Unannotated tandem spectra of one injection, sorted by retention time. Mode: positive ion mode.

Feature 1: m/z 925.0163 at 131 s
| m/z | rel. int. |
|---|---|
| 922.009 | 100 |
| 923.011 | 36 |
| 789.990 | 10 |
| 677.976 | 6 |
| 790.993 | 6 |
| 565.961 | 6 |
| 678.972 | 4 |
| 433.941 | 3 |
| 321.928 | 2 |

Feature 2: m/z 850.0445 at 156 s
| m/z | rel. int. |
|---|---|
| 807.991 | 100 |
| 675.972 | 28 |
| 563.958 | 26 |
| 808.982 | 23 |
| 175.990 | 14 |
| 451.941 | 13 |
| 212.918 | 13 |
| 391.977 | 13 |
| 763.617 | 13 |
| 325.951 | 12 |
| 299.935 | 12 |
| 388.968 | 12 |
| 535.056 | 12 |
| 731.421 | 12 |
| 267.017 | 11 |
| 542.781 | 11 |
| 336.996 | 11 |
| 319.053 | 11 |
| 661.209 | 11 |
| 347.025 | 10 |
| 411.964 | 10 |
| 234.966 | 10 |

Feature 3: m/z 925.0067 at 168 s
| m/z | rel. int. |
|---|---|
| 922.011 | 100 |
| 923.012 | 40 |
| 789.995 | 11 |
| 677.972 | 9 |
| 565.961 | 5 |
| 321.929 | 4 |
| 790.982 | 4 |
| 657.974 | 3 |
| 454.932 | 3 |
| 453.950 | 3 |
| 175.990 | 2 |

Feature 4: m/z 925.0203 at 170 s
| m/z | rel. int. |
|---|---|
| 922.011 | 100 |
| 923.015 | 41 |
| 789.990 | 12 |
| 677.976 | 9 |
| 790.993 | 6 |
| 565.958 | 4 |
| 321.927 | 4 |
| 678.982 | 4 |
| 453.942 | 3 |
| 433.945 | 3 |
| 545.962 | 3 |
| 769.984 | 2 |

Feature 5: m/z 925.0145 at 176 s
| m/z | rel. int. |
|---|---|
| 922.010 | 100 |
| 923.012 | 40 |
| 789.985 | 13 |
| 677.978 | 10 |
| 565.964 | 6 |
| 678.974 | 4 |
| 790.991 | 4 |
| 321.926 | 3 |
| 545.960 | 3 |
| 453.947 | 3 |
| 433.934 | 3 |
| 925.013 | 3 |
| 431.944 | 2 |
| 250.911 | 2 |
| 341.929 | 2 |
| 792.008 | 2 |
| 566.950 | 2 |

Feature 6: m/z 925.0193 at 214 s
| m/z | rel. int. |
|---|---|
| 922.009 | 100 |
| 923.009 | 35 |
| 677.973 | 11 |
| 789.986 | 9 |
| 565.959 | 4 |
| 321.932 | 4 |
| 453.951 | 3 |
| 678.980 | 3 |
| 175.988 | 3 |
| 545.960 | 3 |
| 790.991 | 2 |
| 341.930 | 2 |
| 566.955 | 2 |

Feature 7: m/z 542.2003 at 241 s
| m/z | rel. int. |
|---|---|
| 193.085 | 100 |
| 211.095 | 66 |
| 165.093 | 22 |
| 167.071 | 20 |
| 177.056 | 17 |
| 133.066 | 15 |
| 151.086 | 14 |
| 194.089 | 14 |
| 424.483 | 12 |
| 137.062 | 12 |
| 168.831 | 12 |
| 194.048 | 12 |
| 95.912 | 11 |
| 223.900 | 11 |
| 311.986 | 11 |
| 227.920 | 11 |
| 107.051 | 11 |
| 161.064 | 11 |
| 105.070 | 10 |
| 384.881 | 10 |
| 284.963 | 10 |
| 105.037 | 10 |

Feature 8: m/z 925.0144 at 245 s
| m/z | rel. int. |
|---|---|
| 922.010 | 100 |
| 923.007 | 34 |
| 789.990 | 13 |
| 677.975 | 9 |
| 790.999 | 6 |
| 565.960 | 6 |
| 453.952 | 3 |
| 341.935 | 3 |
| 675.985 | 2 |
| 321.931 | 2 |
| 247.931 | 2 |
| 433.936 | 2 |
| 678.973 | 2 |
| 563.970 | 2 |

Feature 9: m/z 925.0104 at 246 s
| m/z | rel. int. |
|---|---|
| 922.012 | 100 |
| 923.013 | 45 |
| 677.980 | 11 |
| 789.987 | 8 |
| 565.962 | 7 |
| 678.980 | 6 |
| 790.999 | 6 |
| 545.952 | 4 |
| 321.929 | 4 |
| 433.941 | 3 |
| 925.001 | 3 |
| 566.950 | 2 |
| 389.931 | 2 |
| 341.938 | 2 |
| 655.973 | 2 |

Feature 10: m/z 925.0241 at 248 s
| m/z | rel. int. |
|---|---|
| 922.009 | 100 |
| 923.012 | 49 |
| 789.988 | 12 |
| 677.978 | 11 |
| 565.966 | 6 |
| 791.000 | 5 |
| 319.938 | 4 |
| 678.959 | 3 |
| 250.909 | 3 |
| 545.958 | 3 |
| 657.976 | 3 |
| 454.934 | 3 |
| 922.616 | 3 |
| 566.955 | 2 |
| 238.957 | 2 |
| 434.947 | 2 |
| 321.930 | 2 |
| 341.937 | 2 |
| 658.971 | 2 |
| 453.949 | 2 |

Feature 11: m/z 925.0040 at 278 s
| m/z | rel. int. |
|---|---|
| 922.009 | 100 |
| 923.012 | 47 |
| 789.981 | 10 |
| 677.976 | 9 |
| 247.935 | 4 |
| 565.964 | 4 |
| 433.942 | 3 |
| 678.976 | 3 |
| 790.983 | 3 |
| 545.960 | 3 |
| 453.944 | 3 |
| 922.419 | 2 |
| 657.967 | 2 |
| 321.927 | 2 |

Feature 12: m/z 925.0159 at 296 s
| m/z | rel. int. |
|---|---|
| 922.009 | 100 |
| 923.013 | 37 |
| 790.000 | 16 |
| 677.977 | 11 |
| 790.996 | 6 |
| 565.964 | 6 |
| 453.948 | 4 |
| 433.941 | 3 |
| 678.977 | 2 |
| 341.929 | 2 |
| 411.946 | 2 |
| 545.943 | 2 |
| 250.913 | 2 |

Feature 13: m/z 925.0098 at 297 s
| m/z | rel. int. |
|---|---|
| 922.010 | 100 |
| 923.015 | 44 |
| 789.989 | 11 |
| 677.977 | 10 |
| 565.959 | 8 |
| 791.001 | 6 |
| 678.964 | 4 |
| 453.947 | 4 |
| 321.931 | 4 |
| 433.939 | 3 |
| 543.967 | 3 |
| 454.945 | 3 |
| 658.971 | 2 |
| 248.927 | 2 |

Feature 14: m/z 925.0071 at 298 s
| m/z | rel. int. |
|---|---|
| 922.008 | 100 |
| 923.016 | 55 |
| 789.983 | 13 |
| 677.977 | 13 |
| 565.959 | 6 |
| 790.998 | 6 |
| 433.929 | 4 |
| 678.963 | 3 |
| 545.957 | 3 |
| 566.963 | 3 |
| 453.947 | 3 |
| 543.983 | 3 |
| 247.931 | 2 |
| 657.975 | 2 |
| 655.953 | 2 |
| 922.213 | 2 |

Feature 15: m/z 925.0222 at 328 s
| m/z | rel. int. |
|---|---|
| 922.012 | 100 |
| 923.016 | 35 |
| 789.987 | 12 |
| 677.973 | 8 |
| 790.992 | 5 |
| 453.948 | 5 |
| 565.960 | 3 |
| 321.932 | 3 |
| 678.968 | 2 |
| 657.969 | 2 |
| 250.915 | 2 |

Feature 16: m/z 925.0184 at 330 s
| m/z | rel. int. |
|---|---|
| 922.012 | 100 |
| 923.013 | 38 |
| 789.990 | 12 |
| 677.978 | 11 |
| 565.960 | 6 |
| 791.002 | 5 |
| 453.948 | 3 |
| 341.939 | 3 |
| 566.957 | 3 |
| 321.926 | 3 |
| 433.944 | 3 |
| 925.026 | 2 |
| 657.963 | 2 |
| 678.982 | 2 |
| 238.952 | 2 |
| 769.959 | 2 |

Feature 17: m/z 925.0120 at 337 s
| m/z | rel. int. |
|---|---|
| 922.012 | 100 |
| 923.011 | 50 |
| 789.994 | 16 |
| 677.979 | 10 |
| 678.966 | 6 |
| 565.963 | 5 |
| 790.987 | 5 |
| 454.936 | 3 |
| 657.995 | 3 |
| 247.933 | 3 |
| 545.961 | 2 |
| 657.942 | 2 |
| 321.928 | 2 |
| 248.920 | 2 |
| 566.944 | 2 |

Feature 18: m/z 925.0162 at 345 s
| m/z | rel. int. |
|---|---|
| 922.011 | 100 |
| 923.010 | 42 |
| 789.990 | 20 |
| 677.976 | 10 |
| 790.992 | 5 |
| 565.968 | 4 |
| 433.931 | 4 |
| 321.929 | 3 |
| 678.972 | 3 |
| 791.992 | 2 |
| 566.967 | 2 |
| 453.948 | 2 |
| 921.757 | 2 |

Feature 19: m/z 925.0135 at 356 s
| m/z | rel. int. |
|---|---|
| 922.008 | 100 |
| 923.012 | 30 |
| 677.977 | 10 |
| 789.993 | 8 |
| 678.981 | 4 |
| 565.959 | 4 |
| 453.950 | 3 |
| 321.930 | 3 |
| 454.938 | 3 |
| 790.988 | 3 |
| 238.963 | 2 |
| 341.936 | 2 |
| 566.962 | 2 |

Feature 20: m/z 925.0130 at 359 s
| m/z | rel. int. |
|---|---|
| 922.012 | 100 |
| 923.014 | 46 |
| 789.988 | 17 |
| 677.973 | 9 |
| 545.954 | 6 |
| 565.960 | 6 |
| 790.995 | 5 |
| 433.941 | 5 |
| 678.974 | 4 |
| 321.931 | 4 |
| 250.912 | 3 |
| 319.940 | 3 |
| 453.945 | 3 |
| 454.929 | 3 |

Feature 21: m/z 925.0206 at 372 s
| m/z | rel. int. |
|---|---|
| 922.010 | 100 |
| 923.011 | 33 |
| 789.988 | 17 |
| 677.977 | 14 |
| 321.929 | 7 |
| 565.964 | 4 |
| 790.981 | 4 |
| 247.931 | 3 |
| 453.950 | 3 |
| 229.916 | 3 |
| 679.976 | 3 |
| 678.982 | 3 |

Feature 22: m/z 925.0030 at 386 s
| m/z | rel. int. |
|---|---|
| 922.009 | 100 |
| 923.012 | 39 |
| 677.979 | 11 |
| 789.994 | 11 |
| 565.955 | 5 |
| 790.993 | 4 |
| 678.975 | 4 |
| 454.946 | 3 |
| 433.945 | 3 |
| 341.930 | 3 |
| 657.960 | 3 |
| 453.949 | 2 |
| 566.961 | 2 |
| 362.924 | 2 |
| 791.991 | 2 |

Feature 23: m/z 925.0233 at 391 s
| m/z | rel. int. |
|---|---|
| 922.009 | 100 |
| 923.012 | 48 |
| 789.997 | 13 |
| 677.977 | 10 |
| 565.964 | 6 |
| 678.972 | 4 |
| 790.990 | 3 |
| 321.930 | 3 |
| 341.929 | 3 |
| 566.952 | 3 |
| 431.939 | 3 |
| 453.953 | 3 |
| 256.967 | 3 |
| 655.980 | 3 |
| 339.940 | 3 |
| 925.024 | 3 |
| 342.909 | 2 |
| 451.959 | 2 |
| 679.981 | 2 |
| 442.274 | 2 |
| 317.941 | 2 |
| 432.920 | 2 |

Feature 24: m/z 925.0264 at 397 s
| m/z | rel. int. |
|---|---|
| 922.012 | 100 |
| 923.015 | 42 |
| 677.977 | 19 |
| 789.991 | 15 |
| 453.955 | 8 |
| 566.954 | 6 |
| 790.990 | 5 |
| 565.961 | 5 |
| 545.963 | 3 |
| 678.971 | 3 |
| 321.922 | 3 |
| 299.932 | 2 |
| 229.919 | 2 |

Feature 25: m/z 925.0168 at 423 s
| m/z | rel. int. |
|---|---|
| 922.007 | 100 |
| 923.014 | 43 |
| 789.992 | 16 |
| 677.974 | 12 |
| 565.964 | 10 |
| 433.941 | 6 |
| 566.952 | 6 |
| 545.957 | 5 |
| 921.870 | 3 |
| 792.005 | 3 |
| 451.941 | 3 |
| 655.971 | 2 |
| 678.978 | 2 |
| 341.934 | 2 |
| 563.970 | 2 |
| 523.957 | 2 |
| 922.569 | 2 |
| 925.027 | 2 |
| 454.938 | 2 |
| 922.414 | 2 |

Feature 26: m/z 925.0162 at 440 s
| m/z | rel. int. |
|---|---|
| 922.008 | 100 |
| 923.014 | 36 |
| 789.995 | 16 |
| 677.975 | 9 |
| 565.961 | 6 |
| 453.953 | 4 |
| 791.000 | 4 |
| 923.113 | 3 |
| 247.939 | 3 |
| 566.980 | 3 |
| 925.010 | 3 |
| 678.974 | 2 |
| 545.945 | 2 |
| 341.940 | 2 |
| 563.970 | 2 |

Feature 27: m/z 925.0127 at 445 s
| m/z | rel. int. |
|---|---|
| 922.009 | 100 |
| 923.015 | 48 |
| 789.995 | 20 |
| 677.977 | 18 |
| 565.966 | 7 |
| 678.977 | 5 |
| 790.997 | 5 |
| 543.969 | 5 |
| 433.948 | 4 |
| 342.916 | 4 |
| 321.933 | 4 |
| 411.950 | 3 |
| 227.927 | 3 |
| 319.938 | 2 |
| 453.946 | 2 |
| 657.965 | 2 |
| 322.844 | 2 |
| 361.137 | 2 |
| 454.946 | 2 |
| 177.004 | 2 |
| 792.000 | 2 |
| 430.232 | 2 |

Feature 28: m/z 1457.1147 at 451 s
| m/z | rel. int. |
|---|---|
| 1457.117 | 100 |
| 1447.590 | 17 |
| 1447.654 | 14 |
| 1450.139 | 14 |
| 1448.610 | 14 |
| 1449.127 | 13 |
| 1448.133 | 13 |
| 211.138 | 11 |
| 1225.587 | 11 |
| 1437.345 | 10 |
| 1389.132 | 10 |
| 450.187 | 10 |
| 1307.021 | 10 |
| 931.268 | 10 |
| 424.316 | 9 |
| 1447.092 | 9 |
| 155.043 | 9 |
| 1081.818 | 9 |
| 1158.627 | 9 |
| 1233.019 | 9 |
| 1258.893 | 9 |
| 1396.961 | 9 |

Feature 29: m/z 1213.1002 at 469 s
| m/z | rel. int. |
|---|---|
| 292.108 | 100 |
| 294.105 | 29 |
| 293.108 | 22 |
| 293.142 | 17 |
| 655.062 | 11 |
| 1076.131 | 10 |
| 166.830 | 10 |
| 262.268 | 10 |
| 312.106 | 9 |
| 182.963 | 9 |
| 296.121 | 9 |
| 831.153 | 8 |
| 608.770 | 8 |
| 691.227 | 8 |
| 295.118 | 8 |
| 291.168 | 7 |
| 291.192 | 7 |
| 135.008 | 7 |
| 283.691 | 7 |
| 158.974 | 7 |
| 290.357 | 7 |
| 981.602 | 7 |

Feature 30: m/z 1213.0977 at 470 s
| m/z | rel. int. |
|---|---|
| 292.106 | 100 |
| 295.107 | 18 |
| 294.109 | 17 |
| 296.114 | 13 |
| 293.108 | 11 |
| 853.245 | 11 |
| 238.885 | 10 |
| 524.370 | 10 |
| 670.099 | 10 |
| 226.945 | 9 |
| 293.196 | 9 |
| 180.797 | 9 |
| 255.082 | 9 |
| 292.995 | 9 |
| 169.976 | 8 |
| 697.110 | 8 |
| 716.338 | 8 |
| 784.137 | 8 |
| 301.180 | 8 |
| 677.927 | 8 |
| 975.743 | 8 |
| 114.841 | 8 |

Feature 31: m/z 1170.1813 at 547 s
| m/z | rel. int. |
|---|---|
| 249.184 | 100 |
| 943.999 | 18 |
| 250.186 | 17 |
| 115.865 | 8 |
| 944.997 | 7 |
| 946.190 | 7 |
| 1057.468 | 6 |
| 184.112 | 6 |
| 966.421 | 6 |
| 203.022 | 5 |
| 874.273 | 5 |
| 237.266 | 5 |
| 301.173 | 5 |
| 911.495 | 5 |
| 758.928 | 5 |
| 188.808 | 5 |
| 542.156 | 5 |
| 946.014 | 5 |
| 251.190 | 5 |
| 253.131 | 5 |
| 196.142 | 4 |
| 700.862 | 4 |

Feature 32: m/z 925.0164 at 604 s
| m/z | rel. int. |
|---|---|
| 922.011 | 100 |
| 923.016 | 46 |
| 789.990 | 13 |
| 677.976 | 11 |
| 678.977 | 9 |
| 339.939 | 5 |
| 790.991 | 5 |
| 247.936 | 4 |
| 565.964 | 3 |
| 413.946 | 3 |
| 921.654 | 3 |
| 922.348 | 3 |
| 238.958 | 3 |
| 545.949 | 3 |
| 210.260 | 3 |
| 546.960 | 3 |
| 341.933 | 3 |
| 676.992 | 3 |
| 321.929 | 3 |
| 259.942 | 2 |
| 268.918 | 2 |
| 167.937 | 2 |

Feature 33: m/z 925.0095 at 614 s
| m/z | rel. int. |
|---|---|
| 922.011 | 100 |
| 923.013 | 39 |
| 789.993 | 16 |
| 677.975 | 8 |
| 565.968 | 7 |
| 790.982 | 5 |
| 433.939 | 5 |
| 453.959 | 4 |
| 545.959 | 4 |
| 167.941 | 4 |
| 925.004 | 4 |
| 658.975 | 3 |
| 566.957 | 3 |
| 678.981 | 3 |
| 454.930 | 3 |
| 321.925 | 3 |
| 248.908 | 3 |
| 362.938 | 2 |
| 250.910 | 2 |
| 804.730 | 2 |
| 697.683 | 2 |
| 524.743 | 2 |

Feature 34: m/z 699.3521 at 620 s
| m/z | rel. int. |
|---|---|
| 699.357 | 100 |
| 537.302 | 35 |
| 539.309 | 11 |
| 538.302 | 11 |
| 242.916 | 9 |
| 365.705 | 9 |
| 236.926 | 9 |
| 221.927 | 8 |
| 328.407 | 8 |
| 445.537 | 8 |
| 395.255 | 8 |
| 290.927 | 8 |
| 520.653 | 8 |
| 519.123 | 7 |
| 145.006 | 7 |
| 213.165 | 7 |
| 685.988 | 7 |
| 259.080 | 7 |
| 423.132 | 7 |
| 229.145 | 7 |
| 442.911 | 7 |
| 494.150 | 7 |

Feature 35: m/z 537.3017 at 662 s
| m/z | rel. int. |
|---|---|
| 537.300 | 100 |
| 375.244 | 17 |
| 264.953 | 10 |
| 390.824 | 10 |
| 259.091 | 9 |
| 262.933 | 9 |
| 512.078 | 8 |
| 291.902 | 8 |
| 354.856 | 8 |
| 373.930 | 8 |
| 198.818 | 8 |
| 178.947 | 8 |
| 225.924 | 8 |
| 272.924 | 8 |
| 387.808 | 8 |
| 472.189 | 7 |
| 203.042 | 7 |
| 311.006 | 7 |
| 388.004 | 7 |
| 454.929 | 7 |
| 491.031 | 7 |
| 156.036 | 7 |

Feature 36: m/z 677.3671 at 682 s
| m/z | rel. int. |
|---|---|
| 677.368 | 100 |
| 515.318 | 38 |
| 516.313 | 11 |
| 517.319 | 5 |
| 436.006 | 2 |
| 651.908 | 2 |
| 657.954 | 2 |
| 349.667 | 2 |
| 123.116 | 2 |
| 672.006 | 2 |
| 185.039 | 2 |
| 266.141 | 2 |
| 118.028 | 2 |
| 353.276 | 2 |
| 449.651 | 2 |
| 217.035 | 2 |
| 347.668 | 2 |
| 488.565 | 2 |
| 348.180 | 2 |
| 659.379 | 2 |
| 453.935 | 2 |
| 671.691 | 2 |

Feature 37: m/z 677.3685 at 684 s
| m/z | rel. int. |
|---|---|
| 677.367 | 100 |
| 515.318 | 45 |
| 516.324 | 18 |
| 661.676 | 10 |
| 501.535 | 7 |
| 259.076 | 7 |
| 348.165 | 7 |
| 317.225 | 7 |
| 361.818 | 7 |
| 514.242 | 7 |
| 565.149 | 6 |
| 330.242 | 6 |
| 102.961 | 6 |
| 189.008 | 6 |
| 316.336 | 6 |
| 409.814 | 6 |
| 451.802 | 6 |
| 571.612 | 6 |
| 566.053 | 6 |
| 205.041 | 5 |
| 293.063 | 5 |
| 526.747 | 5 |

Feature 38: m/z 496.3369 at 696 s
| m/z | rel. int. |
|---|---|
| 184.075 | 100 |
| 125.001 | 21 |
| 104.109 | 21 |
| 279.936 | 8 |
| 366.299 | 8 |
| 180.819 | 8 |
| 98.989 | 7 |
| 108.055 | 7 |
| 185.074 | 7 |
| 163.024 | 7 |
| 258.111 | 7 |
| 496.336 | 7 |
| 166.067 | 6 |
| 226.954 | 6 |
| 283.259 | 6 |
| 308.957 | 6 |
| 259.116 | 6 |
| 311.196 | 6 |
| 105.115 | 6 |
| 434.159 | 6 |
| 433.123 | 5 |
| 199.035 | 5 |

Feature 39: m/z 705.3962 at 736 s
| m/z | rel. int. |
|---|---|
| 705.398 | 100 |
| 543.346 | 46 |
| 544.354 | 11 |
| 347.096 | 9 |
| 259.080 | 6 |
| 226.956 | 5 |
| 676.342 | 5 |
| 216.918 | 5 |
| 365.116 | 5 |
| 480.299 | 4 |
| 158.966 | 4 |
| 321.040 | 4 |
| 677.388 | 4 |
| 314.893 | 4 |
| 546.350 | 4 |
| 229.007 | 4 |
| 288.894 | 4 |
| 362.845 | 4 |
| 510.188 | 4 |
| 545.345 | 4 |
| 557.167 | 4 |
| 301.937 | 4 |

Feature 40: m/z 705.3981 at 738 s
| m/z | rel. int. |
|---|---|
| 705.402 | 100 |
| 543.348 | 34 |
| 544.343 | 15 |
| 601.256 | 15 |
| 226.954 | 13 |
| 200.954 | 7 |
| 292.716 | 7 |
| 372.166 | 7 |
| 165.043 | 6 |
| 220.947 | 6 |
| 554.773 | 6 |
| 565.101 | 6 |
| 421.136 | 6 |
| 414.963 | 6 |
| 437.491 | 6 |
| 559.259 | 6 |
| 602.242 | 5 |
| 296.244 | 5 |
| 326.804 | 5 |
| 412.223 | 5 |
| 376.877 | 5 |
| 347.100 | 5 |

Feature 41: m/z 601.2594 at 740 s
| m/z | rel. int. |
|---|---|
| 601.260 | 100 |
| 270.987 | 34 |
| 198.964 | 16 |
| 226.942 | 12 |
| 598.395 | 11 |
| 210.967 | 11 |
| 160.929 | 8 |
| 598.912 | 7 |
| 345.018 | 7 |
| 206.760 | 7 |
| 547.336 | 7 |
| 219.022 | 6 |
| 171.005 | 6 |
| 177.128 | 6 |
| 287.219 | 6 |
| 404.829 | 6 |
| 168.945 | 6 |
| 409.226 | 6 |
| 140.870 | 6 |
| 293.203 | 6 |
| 419.182 | 6 |
| 455.371 | 5 |

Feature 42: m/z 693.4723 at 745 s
| m/z | rel. int. |
|---|---|
| 693.472 | 100 |
| 165.995 | 9 |
| 226.945 | 8 |
| 158.978 | 8 |
| 546.609 | 7 |
| 620.047 | 7 |
| 432.344 | 7 |
| 440.898 | 7 |
| 220.938 | 7 |
| 270.218 | 7 |
| 244.921 | 6 |
| 393.050 | 6 |
| 456.773 | 6 |
| 472.115 | 6 |
| 345.899 | 6 |
| 538.731 | 6 |
| 550.622 | 6 |
| 311.125 | 6 |
| 128.960 | 6 |
| 379.089 | 6 |
| 379.182 | 6 |
| 400.025 | 6 |

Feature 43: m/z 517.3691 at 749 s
| m/z | rel. int. |
|---|---|
| 517.368 | 100 |
| 435.076 | 9 |
| 446.201 | 8 |
| 248.937 | 8 |
| 498.366 | 8 |
| 128.956 | 8 |
| 175.026 | 8 |
| 401.149 | 8 |
| 291.331 | 7 |
| 126.086 | 7 |
| 512.249 | 7 |
| 355.978 | 6 |
| 291.889 | 6 |
| 357.376 | 6 |
| 242.925 | 6 |
| 512.875 | 6 |
| 413.865 | 6 |

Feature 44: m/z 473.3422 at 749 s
| m/z | rel. int. |
|---|---|
| 473.343 | 100 |
| 363.163 | 13 |
| 307.101 | 10 |
| 435.877 | 9 |
| 428.970 | 9 |
| 438.053 | 9 |
| 470.470 | 9 |
| 184.888 | 8 |
| 133.088 | 8 |
| 374.080 | 8 |
| 403.201 | 8 |
| 308.117 | 7 |
| 471.316 | 7 |
| 251.045 | 7 |

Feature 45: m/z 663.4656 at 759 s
| m/z | rel. int. |
|---|---|
| 663.463 | 100 |
| 349.198 | 9 |
| 424.230 | 7 |
| 252.880 | 7 |
| 661.422 | 7 |
| 260.177 | 7 |
| 362.936 | 7 |
| 388.848 | 6 |
| 416.213 | 6 |
| 184.887 | 6 |
| 448.997 | 5 |
| 480.761 | 5 |
| 496.444 | 5 |
| 250.891 | 5 |
| 132.983 | 5 |
| 310.905 | 5 |
| 366.219 | 5 |
| 371.188 | 5 |
| 661.583 | 5 |
| 475.304 | 5 |
| 355.186 | 5 |
| 413.254 | 5 |

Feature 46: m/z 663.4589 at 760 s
| m/z | rel. int. |
|---|---|
| 663.465 | 100 |
| 265.968 | 16 |
| 310.315 | 10 |
| 578.848 | 9 |
| 462.881 | 8 |
| 640.605 | 8 |
| 278.896 | 7 |
| 318.769 | 7 |
| 461.264 | 7 |
| 120.989 | 7 |
| 184.893 | 7 |
| 252.169 | 7 |
| 355.264 | 7 |
| 459.210 | 7 |
| 559.128 | 7 |
| 362.811 | 6 |
| 552.348 | 6 |
| 647.377 | 6 |
| 661.205 | 6 |
| 373.199 | 6 |
| 376.259 | 6 |
| 659.379 | 6 |

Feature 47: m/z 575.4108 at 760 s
| m/z | rel. int. |
|---|---|
| 575.411 | 100 |
| 505.018 | 9 |
| 219.166 | 7 |
| 573.415 | 6 |
| 404.453 | 6 |
| 467.676 | 6 |
| 227.125 | 6 |
| 190.027 | 6 |
| 304.331 | 6 |
| 479.278 | 6 |
| 534.435 | 5 |
| 454.840 | 5 |
| 354.196 | 5 |
| 556.514 | 5 |
| 242.280 | 5 |
| 252.868 | 5 |
| 323.244 | 5 |
| 460.687 | 5 |
| 316.952 | 4 |
| 373.172 | 4 |
| 393.212 | 4 |
| 542.833 | 4 |

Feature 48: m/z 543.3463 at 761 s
| m/z | rel. int. |
|---|---|
| 543.353 | 100 |
| 236.981 | 7 |
| 541.271 | 6 |
| 360.237 | 6 |
| 541.331 | 6 |
| 162.199 | 6 |
| 171.881 | 6 |
| 413.306 | 6 |
| 485.262 | 6 |
| 135.003 | 5 |
| 184.889 | 5 |
| 346.337 | 5 |
| 540.350 | 5 |
| 203.124 | 5 |
| 252.868 | 5 |
| 464.188 | 5 |

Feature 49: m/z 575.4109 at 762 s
| m/z | rel. int. |
|---|---|
| 575.411 | 100 |
| 323.197 | 6 |
| 572.364 | 5 |
| 253.993 | 5 |
| 537.887 | 5 |
| 188.144 | 4 |
| 532.252 | 4 |
| 553.209 | 4 |
| 184.082 | 4 |
| 407.219 | 4 |
| 364.123 | 4 |
| 286.922 | 4 |
| 158.971 | 4 |
| 371.155 | 4 |
| 518.049 | 4 |
| 573.412 | 4 |
| 358.019 | 4 |
| 461.841 | 3 |
| 514.341 | 3 |
| 552.352 | 3 |
| 555.289 | 3 |
| 190.239 | 3 |

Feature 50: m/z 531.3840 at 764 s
| m/z | rel. int. |
|---|---|
| 531.383 | 100 |
| 501.334 | 6 |
| 135.003 | 6 |
| 231.080 | 5 |
| 359.184 | 5 |
| 384.952 | 5 |
| 329.249 | 5 |
| 529.381 | 5 |
| 158.968 | 5 |
| 151.976 | 5 |
| 408.276 | 5 |
| 529.807 | 5 |
| 393.319 | 5 |
| 299.066 | 5 |
| 515.701 | 5 |
| 245.126 | 4 |
| 305.798 | 4 |
| 513.362 | 4 |
| 374.288 | 4 |
| 452.305 | 4 |
| 375.290 | 4 |
| 529.347 | 4 |

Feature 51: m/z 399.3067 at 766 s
| m/z | rel. int. |
|---|---|
| 399.304 | 100 |
| 376.000 | 8 |
| 297.997 | 8 |
| 301.308 | 7 |
| 296.299 | 5 |

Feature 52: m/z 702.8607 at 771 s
| m/z | rel. int. |
|---|---|
| 226.950 | 100 |
| 158.965 | 42 |
| 431.273 | 13 |
| 169.079 | 13 |
| 160.967 | 11 |
| 463.845 | 11 |
| 133.983 | 11 |
| 226.888 | 10 |
| 294.947 | 10 |
| 320.858 | 10 |
| 226.867 | 10 |
| 223.130 | 9 |
| 258.146 | 9 |
| 362.856 | 9 |
| 294.865 | 9 |
| 533.355 | 9 |
| 119.138 | 9 |
| 159.951 | 9 |
| 669.970 | 9 |
| 227.953 | 8 |
| 228.992 | 8 |
| 669.877 | 8 |

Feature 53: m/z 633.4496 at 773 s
| m/z | rel. int. |
|---|---|
| 633.455 | 100 |
| 226.947 | 34 |
| 158.965 | 23 |
| 228.953 | 12 |
| 581.241 | 9 |
| 176.192 | 8 |
| 530.596 | 7 |
| 144.042 | 7 |
| 562.361 | 7 |
| 628.258 | 7 |
| 226.915 | 7 |
| 260.865 | 6 |
| 599.915 | 6 |
| 227.955 | 6 |
| 294.935 | 6 |
| 337.026 | 6 |
| 362.940 | 6 |
| 366.257 | 6 |
| 287.138 | 6 |
| 287.185 | 6 |
| 466.373 | 6 |
| 599.398 | 5 |

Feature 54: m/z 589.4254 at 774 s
| m/z | rel. int. |
|---|---|
| 589.426 | 100 |
| 587.552 | 11 |
| 182.899 | 4 |
| 186.132 | 4 |
| 443.242 | 4 |
| 555.346 | 4 |
| 500.608 | 4 |
| 193.135 | 3 |
| 231.153 | 3 |
| 282.934 | 3 |
| 472.752 | 3 |
| 402.877 | 3 |
| 199.133 | 3 |
| 509.083 | 3 |
| 587.153 | 3 |
| 294.940 | 3 |
| 416.879 | 3 |
| 503.226 | 3 |
| 189.055 | 3 |
| 309.332 | 3 |
| 230.023 | 3 |
| 587.500 | 3 |

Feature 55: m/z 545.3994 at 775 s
| m/z | rel. int. |
|---|---|
| 545.400 | 100 |
| 325.211 | 5 |
| 519.795 | 3 |
| 469.904 | 3 |
| 419.252 | 3 |
| 331.172 | 3 |
| 515.520 | 3 |
| 402.965 | 3 |
| 193.066 | 3 |
| 374.943 | 3 |
| 413.197 | 3 |
| 470.927 | 3 |
| 288.110 | 3 |
| 543.401 | 3 |
| 161.025 | 3 |
| 199.085 | 3 |
| 401.656 | 3 |
| 360.653 | 3 |
| 514.328 | 3 |
| 533.286 | 3 |
| 165.048 | 2 |
| 205.029 | 2 |

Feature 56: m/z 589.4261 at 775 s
| m/z | rel. int. |
|---|---|
| 589.426 | 100 |
| 587.549 | 13 |
| 216.915 | 7 |
| 540.373 | 7 |
| 555.365 | 7 |
| 587.355 | 7 |
| 544.434 | 6 |
| 585.543 | 6 |
| 571.226 | 6 |
| 411.363 | 6 |
| 181.215 | 6 |
| 386.176 | 6 |
| 467.212 | 6 |
| 539.129 | 6 |
| 448.479 | 5 |
| 472.259 | 5 |
| 388.196 | 5 |
| 524.137 | 5 |
| 285.161 | 5 |

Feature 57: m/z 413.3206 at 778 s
| m/z | rel. int. |
|---|---|
| 413.321 | 100 |
| 160.120 | 6 |
| 352.345 | 6 |
| 371.156 | 6 |
| 163.986 | 6 |
| 373.154 | 6 |
| 142.940 | 5 |
| 173.012 | 5 |
| 158.961 | 5 |
| 308.932 | 5 |
| 351.258 | 5 |
| 251.260 | 4 |
| 411.222 | 4 |
| 144.932 | 4 |
| 231.290 | 4 |
| 411.286 | 4 |
| 252.109 | 4 |

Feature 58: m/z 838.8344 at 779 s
| m/z | rel. int. |
|---|---|
| 226.951 | 100 |
| 430.919 | 19 |
| 362.923 | 17 |
| 158.964 | 14 |
| 431.182 | 12 |
| 767.419 | 9 |
| 457.302 | 9 |
| 142.964 | 9 |
| 625.323 | 9 |
| 325.223 | 8 |
| 223.073 | 8 |
| 364.941 | 8 |
| 483.147 | 7 |
| 265.963 | 7 |
| 359.977 | 7 |
| 184.888 | 7 |
| 431.224 | 7 |
| 519.296 | 7 |
| 703.610 | 7 |
| 149.123 | 7 |
| 503.240 | 7 |
| 420.855 | 7 |

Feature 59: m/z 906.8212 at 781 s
| m/z | rel. int. |
|---|---|
| 226.951 | 100 |
| 362.922 | 57 |
| 430.916 | 37 |
| 158.963 | 23 |
| 294.940 | 13 |
| 559.138 | 12 |
| 525.355 | 11 |
| 738.632 | 10 |
| 299.012 | 10 |
| 364.930 | 10 |
| 770.836 | 9 |
| 469.797 | 9 |
| 249.858 | 9 |
| 311.284 | 9 |
| 371.161 | 9 |
| 496.126 | 9 |
| 446.900 | 8 |
| 498.869 | 8 |
| 242.935 | 8 |
| 667.366 | 8 |
| 317.201 | 8 |
| 358.276 | 8 |

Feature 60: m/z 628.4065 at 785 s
| m/z | rel. int. |
|---|---|
| 628.407 | 100 |
| 359.228 | 10 |
| 626.767 | 10 |
| 135.006 | 8 |
| 221.133 | 8 |
| 133.088 | 8 |
| 609.399 | 8 |
| 231.202 | 8 |
| 625.313 | 8 |
| 626.503 | 8 |
| 200.957 | 7 |
| 335.227 | 7 |
| 490.309 | 7 |
| 226.978 | 7 |
| 375.194 | 7 |
| 468.874 | 7 |
| 378.912 | 7 |
| 422.895 | 7 |
| 519.441 | 7 |
| 583.960 | 7 |
| 269.855 | 7 |
| 301.868 | 7 |

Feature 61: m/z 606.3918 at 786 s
| m/z | rel. int. |
|---|---|
| 606.396 | 100 |
| 603.446 | 74 |
| 604.447 | 64 |
| 129.989 | 19 |
| 336.942 | 19 |
| 265.961 | 15 |
| 467.294 | 14 |
| 291.196 | 12 |
| 603.018 | 11 |
| 149.043 | 11 |
| 197.976 | 11 |
| 260.110 | 11 |
| 301.210 | 11 |
| 315.202 | 11 |
| 313.088 | 11 |
| 603.545 | 11 |
| 170.815 | 11 |
| 554.699 | 10 |
| 226.961 | 10 |
| 303.017 | 10 |
| 402.263 | 10 |
| 185.007 | 10 |

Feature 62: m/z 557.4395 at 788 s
| m/z | rel. int. |
|---|---|
| 557.439 | 100 |
| 302.211 | 88 |
| 301.211 | 84 |
| 243.199 | 66 |
| 303.222 | 58 |
| 449.285 | 55 |
| 391.297 | 53 |
| 226.952 | 49 |
| 543.334 | 49 |
| 111.034 | 48 |
| 287.125 | 48 |
| 539.116 | 48 |
| 144.078 | 46 |
| 386.254 | 45 |
| 554.977 | 45 |
| 199.097 | 44 |
| 218.922 | 44 |
| 220.932 | 40 |
| 455.329 | 40 |
| 554.174 | 40 |
| 218.890 | 39 |
| 304.033 | 38 |

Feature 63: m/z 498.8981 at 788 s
| m/z | rel. int. |
|---|---|
| 226.951 | 100 |
| 158.963 | 45 |
| 172.114 | 19 |
| 156.139 | 18 |
| 457.126 | 15 |
| 356.100 | 14 |
| 173.117 | 13 |
| 135.877 | 12 |
| 398.158 | 12 |
| 286.036 | 12 |
| 397.165 | 12 |
| 496.844 | 11 |
| 285.024 | 11 |
| 303.021 | 11 |
| 204.093 | 10 |
| 353.111 | 10 |
| 497.324 | 10 |
| 496.960 | 9 |
| 458.138 | 9 |
| 136.048 | 9 |
| 208.076 | 9 |
| 101.918 | 8 |

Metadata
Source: Psychotria capitata
Acquired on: impact
Preparation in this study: Plant extracts analysed at 10x, 20x or 100x dilution by LC-MS/MS on a Bruker impact QTOF.
Run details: dose: 100x dilution; material: plant extract
Project: Psychotria Plant Extracts
